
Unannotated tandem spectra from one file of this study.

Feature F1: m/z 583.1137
583.112; 1000
580.225; 572

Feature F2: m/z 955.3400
890.303; 1000
839.259; 854
933.580; 184
372.285; 162
837.286; 141
928.354; 84

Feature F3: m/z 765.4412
719.401; 1000

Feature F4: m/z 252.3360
234.115; 1000
243.109; 150
223.077; 83
206.115; 50

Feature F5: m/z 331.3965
271.218; 1000
280.263; 238
230.178; 228
200.131; 223
160.100; 170
281.086; 167
260.151; 152
326.269; 87
186.113; 48
257.201; 43

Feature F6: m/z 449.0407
283.999; 1000
288.991; 638
236.981; 386
286.013; 321
249.994; 302
441.001; 217
256.997; 145

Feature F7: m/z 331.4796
271.218; 1000
230.178; 228
200.131; 223
160.100; 170
281.086; 167
260.151; 152
326.269; 87
186.113; 48
257.201; 43

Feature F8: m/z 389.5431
174.116; 1000
245.202; 819
318.194; 302
231.186; 262
264.232; 195
229.170; 182
149.106; 96
233.201; 81
303.170; 79
192.139; 71
374.257; 70

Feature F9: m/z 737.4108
702.213; 1000
737.411; 943
703.406; 181
723.420; 163

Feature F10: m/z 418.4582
389.283; 1000
174.116; 277
245.202; 227
400.270; 162
372.274; 86
318.194; 84
231.186; 73
336.253; 56
264.232; 54
229.170; 50

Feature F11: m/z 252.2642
234.115; 1000
135.033; 198
79.043; 61
206.117; 46

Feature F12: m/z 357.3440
343.190; 1000
255.111; 716
338.139; 301
152.144; 230
271.216; 137
300.254; 124
255.234; 68
337.285; 48

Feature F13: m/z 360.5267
357.180; 1000
255.111; 700
274.106; 473
255.234; 67

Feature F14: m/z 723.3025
722.294; 1000

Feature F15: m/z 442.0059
212.985; 1000
278.023; 669
370.037; 513
177.972; 434
306.019; 350
123.045; 349
352.025; 340
289.016; 274
376.012; 261
166.956; 248
283.999; 238
95.049; 173
288.991; 152
261.020; 141
317.011; 139
330.006; 139
335.022; 137
271.999; 104
236.981; 92
67.054; 86
261.996; 85
286.013; 76

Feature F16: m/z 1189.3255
376.270; 1000

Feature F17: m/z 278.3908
147.117; 1000
260.237; 639
145.101; 450
233.070; 304
260.092; 232
164.144; 206
206.154; 156
165.128; 118

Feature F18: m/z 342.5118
278.249; 1000
296.260; 982
266.248; 215
324.254; 128
306.243; 63

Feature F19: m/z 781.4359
541.215; 1000
737.409; 994
523.204; 520

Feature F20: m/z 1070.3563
931.305; 1000
975.306; 232
525.179; 117
1004.597; 96

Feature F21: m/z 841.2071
801.423; 1000
353.172; 451
824.464; 182
596.226; 135
446.204; 131
806.410; 54
683.355; 52

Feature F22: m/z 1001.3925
512.187; 1000
386.300; 283

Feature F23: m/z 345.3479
245.202; 1000
231.186; 687
229.171; 537
274.169; 503
274.277; 371
161.107; 259
259.145; 243
330.231; 197
149.108; 183
187.123; 121
330.264; 83
241.134; 73
285.233; 67
256.264; 66
327.243; 51

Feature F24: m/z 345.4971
229.171; 1000
274.169; 937
161.107; 482
259.145; 453
330.231; 367
187.123; 225
285.233; 124
327.243; 96
326.269; 73
298.274; 70
189.138; 44

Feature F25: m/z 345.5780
229.171; 1000
274.169; 937
161.107; 482
259.145; 453
330.231; 367
187.123; 225
285.233; 124
327.243; 96
298.274; 70
189.138; 44

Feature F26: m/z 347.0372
345.258; 1000
245.202; 389
231.186; 267
229.171; 209
274.169; 196
274.277; 145
161.107; 101
259.145; 95
330.231; 77
149.108; 71
187.123; 47

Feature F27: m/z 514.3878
507.089; 1000
298.201; 469

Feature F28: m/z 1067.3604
620.171; 1000
947.304; 44

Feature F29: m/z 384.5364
278.249; 1000
296.259; 601
358.261; 447
320.260; 275
249.048; 243
324.254; 205
338.268; 180
251.047; 144
342.265; 133
334.297; 132
366.265; 107
308.258; 72

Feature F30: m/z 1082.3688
974.590; 1000
253.195; 73
821.511; 57
708.429; 50
